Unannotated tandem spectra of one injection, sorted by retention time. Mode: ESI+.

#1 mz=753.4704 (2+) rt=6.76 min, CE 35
M/Z	133.0852	173.4552	173.4653	177.1116	221.1380	1157.4008	561.2404	856.6331	529.0037	1069.9866	159.0651	201.5331	185.9405	295.1808
Abundance	100	100	92	45	22	18	18	17	17	16	16	15	14	14

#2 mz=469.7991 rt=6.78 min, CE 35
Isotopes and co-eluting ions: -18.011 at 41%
M/Z	452.2215	133.0855	370.3494	89.0595	96.0779
Abundance	100	100	92	86	75

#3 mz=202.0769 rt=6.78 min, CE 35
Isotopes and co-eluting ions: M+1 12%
M/Z	202.0770	123.1448	53.0796	178.0721	87.0832	125.0214	88.0886
Abundance	100	3	3	3	3	3	3

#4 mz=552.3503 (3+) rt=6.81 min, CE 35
M/Z	173.4610	177.1113	221.1375	535.4554	265.1631	199.1244	229.6501	562.8409	1603.9503	366.4672	283.1727	519.8086	458.2877	433.5186
Abundance	100	40	27	18	17	15	14	12	12	12	12	11	11	11

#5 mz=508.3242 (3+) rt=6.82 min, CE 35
M/Z	133.0851	177.1115	491.4294	147.3531	147.3622	173.4606	147.3714	229.3291	1403.2534	881.8705	828.5923	147.3431	1041.3755	211.8043
Abundance	100	74	60	45	44	43	33	28	27	26	26	26	25	24

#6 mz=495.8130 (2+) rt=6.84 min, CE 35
M/Z	472.7964	490.8072	364.7914	319.7928	427.7993	382.8020	318.7913	337.8035	409.7896	173.4554	271.1176	173.4652	270.1154	336.8019
Abundance	100	70	51	48	32	29	27	25	24	21	19	19	18	17

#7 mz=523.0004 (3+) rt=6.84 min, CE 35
M/Z	173.4578	133.0853	177.1112	221.1376	932.6085	243.1502	491.2091	209.5505	201.3103	193.0180	151.1567	139.2626
Abundance	100	64	38	21	16	16	14	13	12	12	12	11

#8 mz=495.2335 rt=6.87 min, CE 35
M/Z	471.7946	318.7911	363.7891	489.8052	336.8016	308.8066	408.7869	381.8000	291.8040	426.7969	208.8820	397.7944	274.8014	246.8066
Abundance	100	91	76	66	63	52	42	42	39	38	19	18	15	14

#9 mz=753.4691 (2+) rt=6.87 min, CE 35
M/Z	133.0852	147.3589	177.1114	147.3501	147.3409	1405.4509	147.3324	753.4734	173.4629	147.3674	173.4559	1380.6969	1293.0873	407.6043
Abundance	100	48	48	33	29	25	24	24	24	23	22	21	20	18

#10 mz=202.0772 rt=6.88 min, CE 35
M/Z	202.0770	102.0909	103.0860	76.0246	59.0231	61.0326
Abundance	100	6	4	4	3	3

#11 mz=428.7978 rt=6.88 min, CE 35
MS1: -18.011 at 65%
M/Z	173.4577	147.3541	147.3645	147.3452	147.3747	354.0904	86.6582	171.6649	127.7888	69.9788	65.6024	116.6434	147.3343	65.5330
Abundance	100	90	82	81	67	53	52	51	51	48	47	47	47	46

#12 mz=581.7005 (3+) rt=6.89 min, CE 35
M/Z	173.4614	221.1380	147.3559	537.5326	147.3484	147.3408	147.3722	282.2771	147.3644	147.3793	529.9501	1561.6458	833.4653	753.6303
Abundance	100	100	88	81	65	63	62	61	60	57	57	57	56	53

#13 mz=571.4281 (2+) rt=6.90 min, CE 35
M/Z	173.4569	133.0853	177.1113	221.1376	173.4661	845.8854	179.3098	817.0247	486.7146	540.8116	353.3659	181.5099	536.0131	134.0885
Abundance	100	75	37	28	27	18	17	16	16	16	15	15	15	14

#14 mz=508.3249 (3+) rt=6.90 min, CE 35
M/Z	173.4633	133.0852	491.4290	173.4543	177.1111	199.1252	1112.5912	264.5385	303.6190	265.5538	253.5199	990.0142	234.8670	256.3170
Abundance	100	62	33	32	30	20	17	16	15	15	14	14	14	14

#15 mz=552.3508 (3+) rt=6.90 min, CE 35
M/Z	147.3605	177.1116	1346.7441	173.4565	147.3518	535.4579	243.1509	173.4634	430.6629	147.3693	1443.9315	161.6687	158.1674	285.5105
Abundance	100	73	73	65	64	62	59	58	53	53	51	46	43	43

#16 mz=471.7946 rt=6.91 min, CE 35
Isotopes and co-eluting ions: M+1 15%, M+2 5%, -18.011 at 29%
M/Z	85.0280	443.1486	127.0385	406.2743	155.2025	205.9279	358.0581	280.2015
Abundance	100	55	54	51	50	50	48	46

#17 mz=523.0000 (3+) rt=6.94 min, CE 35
M/Z	133.0852	147.3551	177.1111	173.4599	147.3643	147.3457	147.3818	199.1241	875.4949	221.1376	770.3970	271.9151	390.6776	1304.3671
Abundance	100	52	47	47	42	38	32	29	29	29	28	28	28	28

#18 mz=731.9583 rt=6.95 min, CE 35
M/Z	89.0599	133.0863	177.1120	87.0440	221.1385	504.8297	371.3690	241.8049	421.4710	511.0516	650.2116	288.0966
Abundance	100	78	28	27	18	17	17	17	17	17	15	14

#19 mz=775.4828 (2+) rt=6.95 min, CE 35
M/Z	133.0852	147.3542	177.1115	173.4623	147.3734	147.3457	147.3634	1094.9253	1194.4955	355.0691	1153.5126	394.5966	324.3689	511.1268
Abundance	100	52	45	42	39	35	34	32	28	28	27	25	25	25

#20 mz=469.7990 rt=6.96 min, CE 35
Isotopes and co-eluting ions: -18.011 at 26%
M/Z	70.0647	89.0594	183.1489	157.0271	307.7006	117.0900	258.9116
Abundance	100	44	44	40	38	36	33

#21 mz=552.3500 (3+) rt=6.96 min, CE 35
M/Z	173.4580	177.1113	535.4552	221.1371	537.6196	1287.7284	367.5141	295.7336	595.6370	455.7629	590.8718	821.4151	673.0287	147.2974
Abundance	100	91	48	40	35	34	34	34	33	32	32	30	27	26

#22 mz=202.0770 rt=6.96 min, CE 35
M/Z	202.0769	77.8773	66.0063
Abundance	100	4	3

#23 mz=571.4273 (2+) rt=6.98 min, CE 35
M/Z	173.4572	133.0853	173.4664	177.1115	446.6970	506.3588	249.1798	154.2481	182.6163	163.6297	139.5547	153.0355	173.8372	163.0471
Abundance	100	46	24	20	17	16	14	13	13	13	13	12	12	12

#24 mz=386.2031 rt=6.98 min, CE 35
M/Z	131.0809	87.0437	325.3294	236.9423
Abundance	100	74	49	38

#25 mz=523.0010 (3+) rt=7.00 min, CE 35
M/Z	133.0853	177.1115	1241.5168	173.4639	1370.7607	696.4383	975.0982	524.9116	977.6591	221.1366	395.8437	265.9763	587.4007	691.3029
Abundance	100	40	32	31	30	30	28	27	27	27	26	26	26	26

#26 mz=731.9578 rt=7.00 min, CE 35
M/Z	89.0598	133.0863	177.1125	87.0441	149.1152	234.2862	150.9493	436.5312	253.9278
Abundance	100	66	34	30	15	13	13	12	12

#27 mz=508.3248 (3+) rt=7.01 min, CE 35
M/Z	173.4650	173.4552	133.0852	491.4306	177.1115	1523.4083	463.3985	221.1376	211.9983	498.2497	422.4241	153.0638	153.9154	153.6968
Abundance	100	96	64	43	27	18	18	17	15	15	14	13	13	13

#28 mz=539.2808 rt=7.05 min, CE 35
M/Z	89.0593	330.8436	481.3440	113.0980	170.0151	458.0973	103.0285	92.9327	355.8102	92.8813	154.9114
Abundance	100	65	33	30	30	30	29	29	26	26	25

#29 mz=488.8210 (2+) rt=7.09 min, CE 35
M/Z	173.4600	147.3614	147.3510	147.3703	133.0853	360.7556	769.4794	147.3405	510.2558	147.3799	556.9812	241.7308	349.4011	434.9684
Abundance	100	67	61	57	51	47	46	44	43	42	40	39	39	39

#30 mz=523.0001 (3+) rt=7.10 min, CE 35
M/Z	173.4563	133.0852	173.4654	177.1115	772.9338	941.2617	939.9026	1051.8499	441.4598	245.4122	572.9769	221.1377	141.2589	204.4480
Abundance	100	90	42	32	29	28	27	27	26	25	25	24	23	22

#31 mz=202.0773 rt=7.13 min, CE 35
M/Z	202.0769	173.4589	138.7561	126.4298	169.0463	108.4991	155.2615	119.4485	59.4342
Abundance	100	19	3	3	3	3	3	3	3

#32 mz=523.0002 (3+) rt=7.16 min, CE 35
M/Z	133.0851	199.1246	173.4610	972.2640	1042.0558	369.2809	331.8456	767.3562	290.6200	231.2699	394.1672	177.1118	706.9926	249.7195
Abundance	100	56	55	32	30	29	29	29	28	28	28	27	26	26

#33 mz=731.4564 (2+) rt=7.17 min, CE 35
M/Z	173.4636	133.0852	173.4539	177.1114	599.1587	336.7779	329.8050	210.2204	1140.3177	994.8164	378.9377	357.0489	282.7669	218.4455
Abundance	100	56	43	23	17	17	16	15	15	14	14	13	13	13

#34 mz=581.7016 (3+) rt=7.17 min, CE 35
M/Z	173.4621	537.5338	1539.0431	260.7169	608.6895	221.1379	652.2169	227.9666	217.8533	143.0344	168.1066	168.4510	143.5204
Abundance	100	30	15	14	14	14	12	12	11	11	11	9	9

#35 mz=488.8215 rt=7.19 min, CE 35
M/Z	89.0592	381.7599	187.9172	120.0157	368.0614	179.0249	75.9865
Abundance	100	71	58	58	56	54	53

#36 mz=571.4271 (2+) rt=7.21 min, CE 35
M/Z	133.0852	173.4628	315.0094	177.1114	437.7861	840.0523	622.1623	238.6969	202.5390	230.5928	130.4371	331.6519	161.1168	262.2101
Abundance	100	77	33	32	31	31	27	26	26	26	26	25	25	23

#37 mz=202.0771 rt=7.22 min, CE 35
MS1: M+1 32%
M/Z	202.0770	102.0910	128.1064	95.0448	55.0353
Abundance	100	7	5	3	3

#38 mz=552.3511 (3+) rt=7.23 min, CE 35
M/Z	173.4641	177.1111	173.4547	221.1376	714.8273	876.2556	806.7515	333.0496	945.7083	1497.1403	256.1776	374.4130	281.1292	245.6786
Abundance	100	59	51	40	37	30	27	27	27	24	23	23	23	22

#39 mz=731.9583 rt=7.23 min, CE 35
M/Z	89.0599	133.0862	177.1121	668.4800	87.0441	306.9309	537.7372	95.0588	608.8826	427.7179	105.0247	593.8127	271.0088	465.1891
Abundance	100	56	26	18	16	16	15	15	15	15	14	14	14	13

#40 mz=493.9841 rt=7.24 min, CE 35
M/Z	89.0592	318.7911	471.7945	133.0854	308.8073	363.7890	336.8012	381.8001	489.8050	426.7969	317.7961	73.0280	408.7877	177.1113
Abundance	100	100	94	80	72	69	68	55	49	47	38	38	36	36

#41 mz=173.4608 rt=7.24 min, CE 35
M/Z	114.0908	58.0284	51.0243
Abundance	100	70	16

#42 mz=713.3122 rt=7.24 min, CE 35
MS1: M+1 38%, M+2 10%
M/Z	136.0761	475.2215	532.2423	429.2158	223.1084	447.2266	457.2112	89.0599	312.1568	402.1688	225.1245	177.1026	489.2010	91.0542
Abundance	100	16	16	14	14	14	13	9	9	8	6	5	5	5

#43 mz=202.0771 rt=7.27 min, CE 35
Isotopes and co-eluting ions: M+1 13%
M/Z	202.0770	102.0906	73.0442
Abundance	100	4	3

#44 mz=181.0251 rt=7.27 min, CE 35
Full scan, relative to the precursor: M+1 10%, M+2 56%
M/Z	139.9874	122.9609	62.9287	79.9552	181.0248	163.0034	104.9504	153.1299	161.9928
Abundance	100	30	28	19	14	13	9	7	6

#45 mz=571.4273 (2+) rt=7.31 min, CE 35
M/Z	133.0851	173.4600	147.3601	147.3498	330.2696	147.3415	515.2081	147.3690	833.9570	221.1377	271.8945	240.0765	177.1113	878.1719
Abundance	100	77	65	63	48	47	46	44	43	42	41	41	40	40

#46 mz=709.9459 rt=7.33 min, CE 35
M/Z	89.0598	133.0863	87.0442	664.4647	177.1126	525.0247	120.9368	96.9706	417.9679	452.1822
Abundance	100	91	45	25	22	20	17	16	15	15

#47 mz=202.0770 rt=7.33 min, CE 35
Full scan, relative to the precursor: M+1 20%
M/Z	202.0770	102.0907	60.9926	74.9839	86.0960	164.8674	100.0079	109.1458	58.9179
Abundance	100	5	3	3	3	3	3	3	3

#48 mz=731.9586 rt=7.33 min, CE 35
M/Z	89.0599	133.0864	221.1386	531.2247	87.0442	324.1687	349.1519	200.2104	110.9183	96.9917
Abundance	100	77	24	18	17	17	15	14	13	13

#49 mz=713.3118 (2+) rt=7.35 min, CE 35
M/Z	173.4613	136.0751	447.2228	429.2127	475.2163	223.1070	532.2399	312.1540	457.2068	133.0853	1153.6862	849.6437	580.9391	540.9401
Abundance	100	68	19	17	17	16	16	14	13	13	11	10	10	10

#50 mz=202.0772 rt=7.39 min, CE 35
M/Z	202.0769	76.1015	62.0597	153.8098	190.8515	127.8970	75.0002
Abundance	100	4	4	3	3	3	3

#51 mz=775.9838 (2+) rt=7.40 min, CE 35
M/Z	133.0853	147.3602	177.1114	147.3512	173.4619	147.3691	147.3427	767.4675	147.3774	644.0850	262.5066	571.0679	208.3529	232.0045
Abundance	100	88	72	67	66	63	60	50	46	42	41	40	37	37

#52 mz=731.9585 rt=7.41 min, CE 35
M/Z	89.0598	133.0860	177.1125	87.0441	345.9306	267.9364	228.1586	121.0542	328.3986	329.2370
Abundance	100	45	36	28	24	23	23	22	21	20

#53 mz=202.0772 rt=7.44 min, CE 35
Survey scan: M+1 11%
M/Z	202.0769	104.9638	147.1846	180.9735
Abundance	100	4	3	3

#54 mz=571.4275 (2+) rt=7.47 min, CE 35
M/Z	173.4631	133.0853	177.1118	221.1373	199.1248	189.5971	372.0446	210.4404	155.3066	132.3744	145.7261	172.9022	124.4416
Abundance	100	86	35	32	26	22	21	21	19	17	16	15	14

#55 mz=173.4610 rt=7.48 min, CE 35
M/Z	114.0541	86.0596	113.0705	128.0815	69.0332	90.0130	105.0099	111.9776
Abundance	100	92	91	73	70	55	52	48

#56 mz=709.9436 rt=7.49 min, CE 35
M/Z	89.0599	133.0862	87.0443	664.4575	496.2710	117.0912	177.1122	633.1599	669.2377	134.9457	194.0181	437.4784	95.1025
Abundance	100	71	39	33	21	17	17	14	14	13	13	12	12

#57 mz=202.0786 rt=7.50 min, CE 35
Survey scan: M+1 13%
M/Z	202.0769	143.0812	86.0960	72.0186
Abundance	100	5	3	3

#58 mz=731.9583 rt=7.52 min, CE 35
M/Z	89.0599	133.0863	177.1122	87.0441	218.8922	707.6445	274.0627	301.9635
Abundance	100	49	27	26	19	18	18	15

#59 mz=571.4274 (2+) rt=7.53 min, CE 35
M/Z	173.4615	133.0852	177.1118	763.2244	297.2054	245.8569	552.1558	1102.0133	221.1380	230.1517	827.0823	740.0916	221.4337	180.5713
Abundance	100	30	21	13	13	12	12	12	12	12	11	11	10	10

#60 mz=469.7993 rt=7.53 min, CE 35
M/Z	92.9461	308.1694	298.7601	161.8182	73.9674	70.0648	206.2583	90.0583
Abundance	100	95	94	91	88	87	82	81

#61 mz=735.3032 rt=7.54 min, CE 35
M/Z	735.2945	572.2314	89.0594	433.6657	194.9353	169.9838	166.0257	175.9757	204.9435	151.0440	104.1387	139.8219	139.0688	84.8863
Abundance	100	41	37	35	31	29	28	28	27	26	24	24	24	15

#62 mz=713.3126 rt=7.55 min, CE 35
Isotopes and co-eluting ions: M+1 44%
M/Z	136.0761	137.0796	533.2459	89.0599	223.1081	133.0860	430.2164	224.1113	402.1678	458.2128	515.6738	532.2457	457.2089	120.0526
Abundance	100	48	36	26	17	15	14	13	12	12	11	11	11	10

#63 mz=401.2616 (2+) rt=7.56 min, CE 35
M/Z	147.3623	147.3530	147.3725	89.0592	147.3443	367.9591	173.4642	305.6307	173.4572	199.9373	370.7211	498.6187	170.2085	184.5379
Abundance	100	97	77	62	61	61	61	60	60	56	54	54	51	51

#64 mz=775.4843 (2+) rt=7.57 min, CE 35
M/Z	133.0853	173.4561	177.1116	565.9728	274.8769	218.0601	161.7378	259.1388	349.4337	185.7047	345.7946	233.1186	131.7621	179.0182
Abundance	100	68	61	57	51	50	48	47	47	47	47	46	46	42

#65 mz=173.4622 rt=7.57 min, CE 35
M/Z	114.0545	113.0703	86.0597	69.0331	105.1376	114.0909	121.1042
Abundance	100	72	68	66	51	51	47

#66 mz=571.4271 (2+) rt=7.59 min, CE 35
M/Z	173.4585	133.0853	177.1114	1018.4116	541.2258	281.2538	949.9401	709.0129	518.7813	413.8829	241.7312	488.7910	247.5815	226.0203
Abundance	100	23	14	10	10	10	10	9	9	9	8	8	8	8

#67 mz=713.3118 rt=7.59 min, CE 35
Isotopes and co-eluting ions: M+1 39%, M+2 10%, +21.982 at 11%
M/Z	136.0760	137.0794	89.0597	133.0861	458.2118	448.2330	403.1694	555.5911	534.2466	651.2908	208.0780
Abundance	100	44	28	16	14	13	12	12	11	11	10

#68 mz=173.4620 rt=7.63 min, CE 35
M/Z	114.0541	86.0596	163.1428	122.8953	148.9298
Abundance	100	80	80	79	74

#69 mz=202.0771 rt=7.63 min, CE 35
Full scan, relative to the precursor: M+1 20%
M/Z	202.0768	159.1597	102.0910	195.7967
Abundance	100	6	5	4

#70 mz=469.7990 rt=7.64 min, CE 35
M/Z	89.0591	105.0695	96.9621	440.5336	110.1495	133.0850	95.9339	250.8362	105.1358	73.8746	145.1474	116.9854
Abundance	100	66	66	65	64	62	61	61	61	58	57	57

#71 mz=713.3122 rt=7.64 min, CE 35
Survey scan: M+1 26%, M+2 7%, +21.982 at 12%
M/Z	136.0760	137.0795	458.2147	533.2423	89.0598	542.3228	378.1557	153.8988	189.1055	248.2663	83.0879	466.9086	230.2863
Abundance	100	38	17	15	13	12	12	12	11	11	11	10	10

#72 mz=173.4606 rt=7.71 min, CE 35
M/Z	86.0598	69.0334	117.8746	62.0073
Abundance	100	59	58	53

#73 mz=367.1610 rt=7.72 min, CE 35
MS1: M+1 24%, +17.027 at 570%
M/Z	70.0648	268.1281	296.1229	266.1351	72.0949	234.0515	142.8873	314.0018	163.1011
Abundance	100	19	17	15	15	14	13	13	13

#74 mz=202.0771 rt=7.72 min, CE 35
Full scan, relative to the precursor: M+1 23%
M/Z	202.0770	147.3585	147.3489	173.4606	147.3671	147.3399	147.3782	102.0909	147.3203	125.1854	69.4359	90.1898	171.4604	52.3193
Abundance	100	7	7	6	5	5	4	4	4	4	4	4	3	3

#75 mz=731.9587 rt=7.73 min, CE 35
M/Z	89.0599	133.0863	87.0442	683.8984	260.7227	477.3455	724.5382	406.1852	145.1528	317.1105
Abundance	100	94	50	35	33	33	32	30	29	29

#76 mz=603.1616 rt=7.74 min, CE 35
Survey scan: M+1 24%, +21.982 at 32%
M/Z	573.1511	246.0077	349.0329	508.0383	99.8612	116.0918	256.8683	179.1765	218.1368	236.0655	136.0167	88.9845	188.1000
Abundance	100	54	21	17	14	14	14	13	13	13	12	12	11

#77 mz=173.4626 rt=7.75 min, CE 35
M/Z	173.4660	60.0554	50.4110	53.3593	113.7725	86.0597	77.7756	69.0332	85.7229	73.4767
Abundance	100	54	46	46	45	42	41	40	39	38

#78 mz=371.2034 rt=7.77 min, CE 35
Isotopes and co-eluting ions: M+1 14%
M/Z	371.2037	70.0647	89.0592	248.9161	167.1710	297.8014
Abundance	100	56	43	34	34	32

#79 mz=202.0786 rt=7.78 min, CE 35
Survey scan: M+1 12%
M/Z	202.0770	83.0725	102.0909	167.9228	172.1053	192.8480	61.9738
Abundance	100	5	4	3	3	3	3

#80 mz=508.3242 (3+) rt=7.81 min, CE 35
M/Z	173.4575	133.0853	173.4665	491.4292	579.7307	339.5533	754.3564	317.5440	244.9121	247.0296	394.7771	182.6396	282.6038	177.1109
Abundance	100	32	22	19	16	15	15	15	15	14	14	14	14	13

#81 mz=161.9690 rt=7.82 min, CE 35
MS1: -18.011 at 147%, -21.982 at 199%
M/Z	101.0704	78.4008	55.2708	102.3081	58.5499	124.0361	77.4736	126.7049
Abundance	100	23	23	22	21	21	21	20

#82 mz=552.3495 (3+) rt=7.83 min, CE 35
M/Z	173.4562	173.4653	177.1118	256.2866	159.9827	416.6290	462.7559	340.8388	308.8316	607.1524	304.0165	608.3823	201.4733	332.4084
Abundance	100	45	44	35	35	35	33	32	31	31	31	31	30	30

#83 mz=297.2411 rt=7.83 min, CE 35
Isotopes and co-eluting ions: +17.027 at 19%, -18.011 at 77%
M/Z	70.0648	78.0284	276.2574	79.0555	245.1646	132.1552
Abundance	100	86	83	76	74	72

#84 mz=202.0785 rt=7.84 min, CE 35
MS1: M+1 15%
M/Z	202.0769	141.1346	85.0252
Abundance	100	3	3

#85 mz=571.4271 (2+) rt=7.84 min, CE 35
M/Z	133.0852	147.3579	173.4568	147.3756	147.3487	147.3675	178.1141	177.1113	331.5511	335.1447	147.3212	251.9433	173.4638	661.2432
Abundance	100	60	52	51	50	47	45	38	37	37	35	34	33	33

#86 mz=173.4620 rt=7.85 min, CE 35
M/Z	173.4600	147.3715	147.3539	147.3629	147.3453	147.3352	147.3795	167.3237	137.4178	57.9406	57.7767	58.8912	70.3240	78.8544
Abundance	100	75	72	72	56	54	52	44	42	41	41	39	37	37

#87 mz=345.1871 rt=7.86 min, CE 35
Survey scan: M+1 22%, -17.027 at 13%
M/Z	345.1870	172.1075	70.0648	130.0855	65.9683	277.1623	169.9823	89.0593	108.8679	280.9933
Abundance	100	38	37	20	18	16	16	16	15	15

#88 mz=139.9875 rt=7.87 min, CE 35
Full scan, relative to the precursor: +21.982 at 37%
M/Z	116.9713	57.9345	139.9875	58.0648	84.0102	112.0698
Abundance	100	76	12	12	10	8

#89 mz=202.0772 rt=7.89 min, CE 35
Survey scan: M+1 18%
M/Z	202.0768	153.0916	176.0032	72.9194
Abundance	100	3	3	3

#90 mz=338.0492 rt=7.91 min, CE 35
M/Z	284.3287	73.0559	306.1147	208.8427	105.8870
Abundance	100	99	91	88	85

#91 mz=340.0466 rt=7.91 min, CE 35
M/Z	61.0218	210.8119	279.3074	126.8790	310.2479	114.9144
Abundance	100	95	92	88	86	82

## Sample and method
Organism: Homo sapiens
Instrument: Obitrap ID-X Tribrid
Time: 2-10 days (fresh, pre-placement)
Material: tibial bone
Clinical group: deceased body donor
Method: HILIC, positive ESI, metabolomics
Decomposition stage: Fresh
Dataset: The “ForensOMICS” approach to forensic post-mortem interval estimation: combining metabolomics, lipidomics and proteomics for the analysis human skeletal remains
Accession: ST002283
